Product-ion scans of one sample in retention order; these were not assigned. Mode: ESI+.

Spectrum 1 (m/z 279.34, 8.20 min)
m/z (Th) | Relative intensity [%]
205.029 | 100
149.091 | 26
221.141 | 20
260.998 | 7
151.025 | 4
167.035 | 3
244.110 | 3
219.169 | 2
232.831 | 2

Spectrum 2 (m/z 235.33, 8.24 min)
m/z (Th) | Relative intensity [%]
167.046 | 100
98.957 | 38
179.219 | 35
217.136 | 32
163.051 | 30
175.132 | 20
160.988 | 15
203.125 | 14
189.090 | 14
200.163 | 13
105.119 | 12
196.953 | 11
177.077 | 9
191.084 | 9
151.038 | 8
199.006 | 7
173.127 | 7
218.073 | 6

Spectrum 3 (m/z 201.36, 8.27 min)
m/z (Th) | Relative intensity [%]
141.085 | 100
183.086 | 76
164.870 | 43
169.117 | 39
129.145 | 27
184.066 | 19
155.166 | 16
132.871 | 14
83.022 | 13
159.037 | 10
145.102 | 10
123.067 | 10
127.032 | 10
109.077 | 9
113.007 | 8
62.913 | 7
102.092 | 6
95.034 | 6

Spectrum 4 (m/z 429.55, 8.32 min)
m/z (Th) | Relative intensity [%]
317.319 | 100
361.023 | 97
393.059 | 63
369.146 | 63
313.215 | 55
371.029 | 47
302.983 | 47
387.280 | 46
341.120 | 42
301.938 | 42
362.072 | 41
411.171 | 40
292.822 | 38
371.890 | 36
299.191 | 34
219.274 | 33
342.090 | 31
398.353 | 30

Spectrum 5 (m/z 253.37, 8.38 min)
m/z (Th) | Relative intensity [%]
186.053 | 100
235.120 | 79
193.049 | 75
208.066 | 57
152.104 | 51
221.055 | 36
209.016 | 34
217.057 | 34
135.002 | 32
236.211 | 31
207.139 | 30
197.051 | 29
164.056 | 25
179.158 | 24
210.979 | 23
123.128 | 19
185.099 | 16
167.012 | 15

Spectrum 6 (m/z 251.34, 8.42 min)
m/z (Th) | Relative intensity [%]
207.077 | 100
191.121 | 14
134.983 | 14
114.921 | 14
233.147 | 13
193.117 | 11
179.103 | 9
208.074 | 8
216.074 | 7
215.102 | 5
205.100 | 5
234.019 | 5
223.148 | 3
214.086 | 3
141.073 | 3
175.115 | 3
167.042 | 3
219.259 | 3

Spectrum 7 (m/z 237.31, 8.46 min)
m/z (Th) | Relative intensity [%]
219.235 | 100
170.061 | 79
201.071 | 65
177.026 | 64
180.143 | 34
132.955 | 29
205.102 | 27
220.235 | 23
192.042 | 21
179.122 | 20
136.096 | 19
147.062 | 19
195.154 | 19
169.018 | 18
218.150 | 18
163.204 | 16
206.002 | 15
208.944 | 14

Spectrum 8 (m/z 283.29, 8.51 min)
m/z (Th) | Relative intensity [%]
265.215 | 100
166.999 | 54
250.163 | 51
164.949 | 47
251.141 | 43
223.052 | 42
239.231 | 39
247.150 | 39
237.214 | 35
186.064 | 34
197.160 | 27
266.223 | 26
264.051 | 25
170.066 | 24
149.002 | 24
238.007 | 23
225.982 | 20
225.019 | 20

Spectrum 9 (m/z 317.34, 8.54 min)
m/z (Th) | Relative intensity [%]
248.900 | 100
167.090 | 88
256.199 | 78
169.953 | 60
299.293 | 48
191.115 | 39
270.879 | 38
228.152 | 31
281.085 | 24
281.913 | 21
192.110 | 19
259.019 | 17
298.292 | 16
285.102 | 15
300.317 | 14
204.866 | 13
201.953 | 13
183.043 | 11

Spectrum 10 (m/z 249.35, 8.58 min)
m/z (Th) | Relative intensity [%]
112.882 | 100
214.005 | 63
191.064 | 59
180.838 | 41
231.157 | 38
232.027 | 27
217.195 | 16
189.030 | 13
202.980 | 12
205.096 | 10
173.199 | 9
212.940 | 9
192.169 | 7
165.111 | 7
204.054 | 6
84.975 | 6
193.173 | 6
160.985 | 6

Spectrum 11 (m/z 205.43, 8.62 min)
m/z (Th) | Relative intensity [%]
147.035 | 100
188.036 | 40
187.102 | 31
161.193 | 5
144.976 | 5
122.965 | 4
129.120 | 3
87.063 | 2
172.893 | 2
136.985 | 2
84.902 | 2
121.156 | 2
135.180 | 2
189.136 | 2
118.923 | 2

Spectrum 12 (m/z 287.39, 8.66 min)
m/z (Th) | Relative intensity [%]
219.111 | 100
150.948 | 78
229.953 | 36
175.056 | 19
269.229 | 17
241.078 | 13
199.176 | 12
197.014 | 11
227.045 | 10
169.997 | 9
270.326 | 8
268.310 | 8
229.072 | 8
111.040 | 7
228.074 | 6
220.059 | 6
176.185 | 6
250.916 | 6

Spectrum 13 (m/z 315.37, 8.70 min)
m/z (Th) | Relative intensity [%]
150.944 | 100
246.937 | 71
203.124 | 60
297.183 | 51
283.019 | 45
169.900 | 32
187.025 | 30
134.978 | 29
268.939 | 28
298.221 | 26
255.197 | 21
248.039 | 19
271.208 | 18
230.045 | 18
197.055 | 18
157.011 | 17
279.120 | 15
257.049 | 13

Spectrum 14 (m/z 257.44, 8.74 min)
m/z (Th) | Relative intensity [%]
104.104 | 100
239.198 | 91
197.013 | 83
225.129 | 62
213.049 | 60
240.176 | 58
200.065 | 50
182.950 | 44
125.148 | 44
153.130 | 43
199.074 | 41
189.018 | 39
211.147 | 38
226.149 | 27
214.100 | 27
158.880 | 26
111.008 | 25
150.928 | 25

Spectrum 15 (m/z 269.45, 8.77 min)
m/z (Th) | Relative intensity [%]
237.134 | 100
251.200 | 100
135.142 | 89
150.965 | 72
225.087 | 69
181.097 | 67
209.041 | 62
200.924 | 49
233.195 | 48
183.067 | 35
193.115 | 33
223.953 | 32
201.988 | 32
165.076 | 29
223.073 | 28
210.000 | 26
156.992 | 24
211.088 | 23

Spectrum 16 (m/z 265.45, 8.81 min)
m/z (Th) | Relative intensity [%]
207.183 | 100
230.164 | 65
247.259 | 52
233.262 | 38
228.012 | 37
219.134 | 36
248.046 | 36
167.021 | 25
112.851 | 25
134.920 | 24
229.197 | 24
197.033 | 22
205.059 | 20
221.102 | 18
237.110 | 17
149.045 | 17
234.131 | 17
150.060 | 14

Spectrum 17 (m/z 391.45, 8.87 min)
m/z (Th) | Relative intensity [%]
149.071 | 100
279.058 | 34
166.977 | 21
260.789 | 15
323.092 | 3
333.108 | 2
373.179 | 2
359.132 | 2

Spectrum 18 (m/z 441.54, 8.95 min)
m/z (Th) | Relative intensity [%]
315.205 | 100
399.210 | 51
408.404 | 22
316.256 | 12
373.071 | 8
413.393 | 8
423.187 | 8
171.041 | 7
424.422 | 7
422.478 | 6
405.122 | 5
305.142 | 5
219.104 | 4
327.210 | 4
299.185 | 4
384.144 | 3
311.166 | 3
395.202 | 3

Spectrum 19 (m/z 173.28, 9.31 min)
m/z (Th) | Relative intensity [%]
112.919 | 100
154.983 | 100
156.043 | 28
85.007 | 25
145.091 | 24
143.036 | 24
126.860 | 22
141.078 | 21
82.889 | 20
95.002 | 18
137.134 | 13
131.080 | 12
71.035 | 12
156.934 | 11
116.104 | 11
69.041 | 10
105.028 | 9
139.015 | 9

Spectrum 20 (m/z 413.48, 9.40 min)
m/z (Th) | Relative intensity [%]
301.209 | 100
302.279 | 16
189.073 | 11
171.022 | 11

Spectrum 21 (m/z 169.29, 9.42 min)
m/z (Th) | Relative intensity [%]
151.028 | 100
151.981 | 58
123.044 | 17
95.002 | 16
109.091 | 11
124.957 | 9
136.946 | 8
133.052 | 8
111.115 | 4
124.023 | 3
138.122 | 3
107.081 | 3
81.017 | 3
141.154 | 3
92.997 | 2

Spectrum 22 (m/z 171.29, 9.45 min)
m/z (Th) | Relative intensity [%]
153.075 | 100
125.055 | 27
111.065 | 25
139.098 | 23
110.018 | 20
135.085 | 19
154.112 | 14
152.085 | 12
112.893 | 10
138.011 | 9
143.152 | 8
124.150 | 6
107.127 | 5
97.061 | 4
126.060 | 4
85.113 | 4
109.030 | 4
83.027 | 3

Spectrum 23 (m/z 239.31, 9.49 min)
m/z (Th) | Relative intensity [%]
195.143 | 100
163.143 | 96
153.012 | 61
221.034 | 60
167.076 | 28
207.088 | 27
181.133 | 13
135.064 | 12
110.887 | 12
179.171 | 11
222.136 | 10
151.132 | 8
164.904 | 7
196.118 | 6
193.050 | 6
203.259 | 6
123.063 | 5
183.152 | 5

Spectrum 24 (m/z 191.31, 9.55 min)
m/z (Th) | Relative intensity [%]
174.027 | 100
173.166 | 83
122.866 | 70
135.152 | 33
175.097 | 20
115.034 | 17
107.050 | 16
101.016 | 15
145.141 | 15
119.130 | 8
124.003 | 8
163.074 | 8
134.088 | 7
62.949 | 6
131.089 | 6
121.127 | 6
159.096 | 6
155.053 | 5

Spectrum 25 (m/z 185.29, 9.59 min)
m/z (Th) | Relative intensity [%]
167.020 | 100
153.059 | 26
168.049 | 24
124.995 | 23
149.150 | 11
139.119 | 7
157.190 | 6
60.091 | 5
111.074 | 5
140.882 | 5
109.073 | 4
125.995 | 3
97.048 | 3
143.087 | 3
70.948 | 3
87.034 | 3
85.074 | 3
156.102 | 2

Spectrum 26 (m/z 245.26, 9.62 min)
m/z (Th) | Relative intensity [%]
140.980 | 100
226.173 | 81
227.140 | 80
187.127 | 73
85.019 | 42
185.208 | 33
228.170 | 32
186.049 | 30
171.103 | 23
177.098 | 23
126.995 | 21
80.891 | 20
201.055 | 19
167.144 | 17
213.062 | 17
159.045 | 15
200.084 | 15
120.122 | 13

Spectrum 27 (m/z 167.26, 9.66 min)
m/z (Th) | Relative intensity [%]
120.061 | 100
149.061 | 37
121.163 | 27
106.993 | 12
124.982 | 7
139.121 | 7
150.135 | 7
74.985 | 6
109.101 | 5
111.071 | 5
135.123 | 3
136.175 | 2
99.125 | 2
74.076 | 2
81.074 | 2

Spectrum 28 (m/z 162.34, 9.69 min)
m/z (Th) | Relative intensity [%]
102.921 | 100
145.112 | 53
101.979 | 34
144.084 | 22
105.065 | 18
121.141 | 12
107.041 | 9
85.007 | 7
135.144 | 5
116.081 | 5
130.082 | 4
104.054 | 4
63.016 | 3
81.083 | 3
117.898 | 3
126.096 | 3
94.982 | 2
100.911 | 2

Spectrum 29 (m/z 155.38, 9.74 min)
m/z (Th) | Relative intensity [%]
136.954 | 100
110.036 | 66
109.070 | 46
138.023 | 21
95.058 | 21
123.069 | 14
97.120 | 10
112.047 | 9
81.086 | 8
93.094 | 8
119.121 | 8
111.061 | 7
113.146 | 7
85.027 | 7
127.132 | 6
99.069 | 6
139.051 | 4
71.007 | 3

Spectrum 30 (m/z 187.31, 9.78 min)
m/z (Th) | Relative intensity [%]
155.008 | 100
169.067 | 36
110.928 | 27
169.994 | 25
143.103 | 12
145.094 | 11
168.118 | 10
127.123 | 9
171.212 | 9
124.980 | 8
131.119 | 7
141.065 | 6
173.085 | 4
113.057 | 4
126.096 | 4
69.011 | 3
159.011 | 3
99.128 | 3

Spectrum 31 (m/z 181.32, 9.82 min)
m/z (Th) | Relative intensity [%]
122.958 | 100
165.101 | 72
163.129 | 68
136.110 | 22
135.166 | 21
112.881 | 13
149.059 | 12
121.118 | 11
139.029 | 8
137.070 | 8
162.067 | 7
105.143 | 6
109.041 | 6
97.995 | 6
66.954 | 5
111.014 | 5
93.085 | 4
125.024 | 4

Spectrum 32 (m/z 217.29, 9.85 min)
m/z (Th) | Relative intensity [%]
199.109 | 100
80.893 | 48
156.936 | 30
143.113 | 24
129.070 | 21
180.964 | 21
147.107 | 19
175.153 | 19
155.150 | 18
173.159 | 16
85.030 | 15
145.026 | 14
185.084 | 14
111.120 | 13
149.068 | 12
189.116 | 12
171.135 | 11
161.069 | 10

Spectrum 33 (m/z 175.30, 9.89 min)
m/z (Th) | Relative intensity [%]
157.136 | 100
158.064 | 92
60.075 | 46
116.030 | 45
147.082 | 45
131.095 | 40
130.037 | 35
128.963 | 25
112.036 | 15
159.077 | 11
119.123 | 8
70.090 | 7
114.989 | 6
114.031 | 5
148.170 | 5
134.095 | 4
95.002 | 4
143.181 | 3

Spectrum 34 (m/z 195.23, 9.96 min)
m/z (Th) | Relative intensity [%]
177.159 | 100
162.963 | 55
134.954 | 45
88.909 | 19
178.229 | 16
133.139 | 12
139.067 | 11
149.114 | 9
167.101 | 8
134.056 | 8
121.140 | 8
151.074 | 7
137.027 | 7
150.042 | 4
95.064 | 3
107.142 | 3
168.112 | 3
153.128 | 3

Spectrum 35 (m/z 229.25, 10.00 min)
m/z (Th) | Relative intensity [%]
125.021 | 100
211.183 | 27
183.820 | 22
197.123 | 17
168.962 | 15
183.081 | 13
110.857 | 13
151.059 | 12
154.988 | 11
210.135 | 11
196.116 | 10
127.143 | 9
212.186 | 7
173.150 | 7
139.047 | 6
83.071 | 6
184.991 | 6
193.206 | 6

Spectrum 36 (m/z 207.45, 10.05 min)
m/z (Th) | Relative intensity [%]
189.123 | 100
131.060 | 85
163.167 | 33
174.996 | 31
146.988 | 30
190.155 | 30
73.067 | 29
149.137 | 22
151.081 | 22
147.922 | 18
127.144 | 16
150.132 | 15
135.121 | 13
133.131 | 12
161.191 | 11
123.136 | 10
117.027 | 10
179.156 | 10

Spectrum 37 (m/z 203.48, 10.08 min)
m/z (Th) | Relative intensity [%]
129.082 | 100
135.057 | 67
158.930 | 35
185.043 | 20
175.153 | 19
85.078 | 19
161.160 | 12
157.092 | 12
186.071 | 10
143.026 | 7
145.092 | 7
170.967 | 6
147.135 | 5
133.139 | 4
140.956 | 3
135.988 | 3
164.904 | 3
142.054 | 3

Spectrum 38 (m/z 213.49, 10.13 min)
m/z (Th) | Relative intensity [%]
195.095 | 100
181.070 | 58
153.127 | 44
196.107 | 20
158.138 | 18
169.121 | 16
183.203 | 10
167.167 | 8
182.101 | 7
138.988 | 7
155.097 | 6
178.176 | 6
127.088 | 6
97.131 | 5
135.114 | 5
125.131 | 5
137.151 | 4
163.154 | 4

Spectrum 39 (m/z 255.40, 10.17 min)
m/z (Th) | Relative intensity [%]
187.134 | 100
237.189 | 81
165.064 | 65
182.826 | 61
223.244 | 53
124.940 | 45
219.162 | 32
209.024 | 29
139.101 | 25
195.088 | 25
236.124 | 18
211.106 | 18
180.989 | 16
238.187 | 15
110.991 | 14
95.058 | 10
151.063 | 10
188.213 | 9

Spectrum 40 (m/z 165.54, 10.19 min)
m/z (Th) | Relative intensity [%]
120.024 | 100
146.986 | 14
149.098 | 11
75.031 | 7
103.040 | 6
148.053 | 5
122.967 | 4
121.031 | 4
109.126 | 3
133.005 | 3
74.096 | 3

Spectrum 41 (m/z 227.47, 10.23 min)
m/z (Th) | Relative intensity [%]
182.899 | 100
209.218 | 38
141.024 | 28
159.041 | 25
195.171 | 16
181.125 | 11
191.189 | 8
169.038 | 6
184.086 | 4
210.104 | 4
170.009 | 4
125.131 | 4
139.084 | 3
139.878 | 3
167.115 | 2
135.138 | 2
90.905 | 2

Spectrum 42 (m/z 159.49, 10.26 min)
m/z (Th) | Relative intensity [%]
91.015 | 100
141.039 | 52
101.053 | 51
59.974 | 34
127.028 | 9
142.111 | 8
131.101 | 8
117.096 | 5
83.049 | 4
99.039 | 3
143.182 | 3
114.089 | 3
103.071 | 3
100.087 | 3
85.051 | 2

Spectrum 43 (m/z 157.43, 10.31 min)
m/z (Th) | Relative intensity [%]
139.112 | 100
111.113 | 19
102.095 | 15
121.140 | 12
125.105 | 11
97.083 | 10
128.952 | 8
83.077 | 7
110.051 | 6
99.099 | 5
115.089 | 5
85.033 | 3
69.068 | 3

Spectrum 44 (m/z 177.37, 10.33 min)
m/z (Th) | Relative intensity [%]
149.037 | 100
159.172 | 24
89.073 | 22
121.129 | 10
160.129 | 6
149.979 | 6
131.149 | 5
95.119 | 4
161.070 | 4
135.138 | 3
117.017 | 2
101.043 | 2

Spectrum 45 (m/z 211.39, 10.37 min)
m/z (Th) | Relative intensity [%]
193.124 | 100
114.148 | 44
148.990 | 31
165.023 | 29
194.117 | 28
175.197 | 24
123.001 | 20
179.049 | 20
151.063 | 19
183.154 | 11
137.176 | 10
105.011 | 9
169.054 | 8
136.125 | 8
109.150 | 8
125.158 | 7
139.119 | 7
132.998 | 6

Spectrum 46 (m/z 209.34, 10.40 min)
m/z (Th) | Relative intensity [%]
191.135 | 100
151.110 | 32
177.149 | 30
149.031 | 26
111.096 | 23
163.137 | 17
192.109 | 17
89.113 | 14
165.129 | 12
121.038 | 10
96.865 | 9
190.076 | 8
145.994 | 7
181.164 | 7
147.139 | 7
135.113 | 7
153.198 | 7
137.127 | 6

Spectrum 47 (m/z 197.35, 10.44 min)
m/z (Th) | Relative intensity [%]
179.153 | 100
165.053 | 48
123.090 | 25
153.075 | 20
180.083 | 18
137.066 | 13
152.121 | 12
125.105 | 11
139.072 | 10
161.101 | 9
151.187 | 9
155.106 | 9
181.159 | 9
109.083 | 8
141.076 | 7
112.971 | 7
82.985 | 7
97.054 | 7

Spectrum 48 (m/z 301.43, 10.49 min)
m/z (Th) | Relative intensity [%]
240.161 | 100
245.158 | 57
283.271 | 54
282.328 | 53
255.081 | 47
232.956 | 33
284.209 | 30
257.005 | 28
212.090 | 26
269.236 | 26
213.121 | 25
268.296 | 22
272.283 | 22
241.179 | 18
111.079 | 16
227.161 | 14
211.153 | 12
265.192 | 12

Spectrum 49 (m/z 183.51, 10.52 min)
m/z (Th) | Relative intensity [%]
165.024 | 100
125.003 | 72
166.083 | 24
104.981 | 22
123.115 | 21
137.147 | 17
139.044 | 13
151.141 | 9
109.129 | 8
155.067 | 7
127.138 | 6
168.200 | 6
71.079 | 5
113.105 | 5
95.043 | 5
121.031 | 4
99.069 | 4
107.050 | 4

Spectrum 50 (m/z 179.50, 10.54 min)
m/z (Th) | Relative intensity [%]
161.083 | 100
105.131 | 22
119.099 | 18
151.180 | 15
133.059 | 14
117.073 | 13
123.070 | 12
162.130 | 11
136.027 | 9
135.059 | 8
137.076 | 8
147.058 | 8
109.068 | 7
152.080 | 5
149.175 | 3
95.036 | 3
81.053 | 3
163.078 | 3

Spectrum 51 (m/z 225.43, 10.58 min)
m/z (Th) | Relative intensity [%]
207.068 | 100
193.114 | 68
179.108 | 45
165.065 | 38
181.054 | 27
208.072 | 21
209.128 | 21
189.220 | 20
105.098 | 13
82.947 | 10
177.094 | 9
96.997 | 9
111.069 | 8
125.027 | 7
150.100 | 7
195.102 | 7
194.220 | 7
192.150 | 7

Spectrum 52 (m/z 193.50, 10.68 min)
m/z (Th) | Relative intensity [%]
175.054 | 100
135.065 | 75
117.095 | 33
105.137 | 25
175.976 | 25
149.092 | 18
161.173 | 17
133.147 | 14
177.078 | 13
113.083 | 12
119.042 | 10
151.160 | 10
147.035 | 8
120.150 | 7
95.042 | 7
108.016 | 6
134.067 | 6
82.972 | 5

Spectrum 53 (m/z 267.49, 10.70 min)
m/z (Th) | Relative intensity [%]
180.991 | 100
223.103 | 86
163.134 | 34
249.121 | 33
235.022 | 22
179.148 | 19
211.103 | 18
195.198 | 16
250.049 | 13
224.088 | 13
207.145 | 13
153.067 | 12
236.159 | 9
182.159 | 9
149.030 | 9
155.067 | 8
209.233 | 6
239.244 | 5

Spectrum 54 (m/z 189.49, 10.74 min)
m/z (Th) | Relative intensity [%]
172.056 | 100
144.070 | 91
171.084 | 84
173.067 | 73
145.098 | 32
130.028 | 23
157.116 | 19
126.934 | 19
129.137 | 19
146.809 | 19
143.038 | 17
125.008 | 12
133.075 | 12
118.977 | 11
155.181 | 10
101.079 | 9
148.012 | 9
84.072 | 9

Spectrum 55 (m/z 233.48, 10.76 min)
m/z (Th) | Relative intensity [%]
215.043 | 100
173.149 | 33
97.005 | 29
85.034 | 28
216.134 | 28
201.145 | 27
197.053 | 23
187.145 | 22
175.079 | 21
105.056 | 18
203.047 | 18
174.176 | 15
161.046 | 14
198.153 | 12
190.998 | 11
202.159 | 10
135.029 | 10
217.175 | 9

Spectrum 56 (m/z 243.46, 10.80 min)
m/z (Th) | Relative intensity [%]
175.114 | 100
199.097 | 88
225.161 | 87
145.116 | 64
211.076 | 55
197.101 | 41
82.954 | 35
207.002 | 32
226.271 | 26
156.989 | 24
210.246 | 24
183.158 | 19
125.044 | 19
154.881 | 18
128.165 | 17
198.241 | 16
107.002 | 16
153.152 | 14

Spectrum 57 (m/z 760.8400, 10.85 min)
m/z (Th) | Relative intensity [%]
729.467 | 100
505.474 | 90
700.177 | 88
717.458 | 62
619.420 | 60
504.318 | 49
718.636 | 46
743.514 | 39
478.281 | 37
445.961 | 36
742.806 | 36
496.428 | 32
713.936 | 30
281.179 | 28
369.418 | 26
620.368 | 26
701.268 | 25
635.322 | 25

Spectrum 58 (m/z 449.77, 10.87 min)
m/z (Th) | Relative intensity [%]
307.325 | 100
417.227 | 97
381.299 | 71
431.251 | 61
391.185 | 52
433.136 | 42
331.213 | 42
359.100 | 38
440.513 | 37
337.321 | 35
390.301 | 34
418.480 | 33
382.241 | 33
308.265 | 30
377.270 | 29
361.222 | 27
360.115 | 25
405.316 | 25

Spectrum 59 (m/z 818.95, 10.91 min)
m/z (Th) | Relative intensity [%]
759.526 | 100
758.519 | 85
775.545 | 51
774.493 | 50
677.618 | 40
760.559 | 34
547.515 | 21
772.633 | 20
776.550 | 19
787.207 | 17
785.746 | 13
785.120 | 13
799.765 | 13
678.631 | 13
787.921 | 13
773.579 | 12
427.462 | 12
561.982 | 12

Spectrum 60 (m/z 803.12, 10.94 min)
m/z (Th) | Relative intensity [%]
413.271 | 100
743.448 | 16
759.500 | 14
742.443 | 9
771.535 | 8
760.517 | 7
744.463 | 7
758.484 | 5
545.568 | 5
619.454 | 5
769.663 | 4
559.486 | 4
547.501 | 3
573.488 | 3
785.573 | 3
756.730 | 3
770.733 | 2
574.619 | 2

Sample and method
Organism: Mus musculus
MS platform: LTQ FT
Study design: Mouse embryo tissue sections at embryonic day 12.5 or 15.5 were analysed by nanoDESI mass spectrometry with data-dependent MS/MS. Different embryonic regions (spinal cord, motor pool, limb, abdomen, trunk) and solvents were sampled, covering phospholipids and small metabolites.
Time: embryonic day 12.5
Material: limb tissue section
Project: mouse embryo tissue section nanoDESI data dependent collection
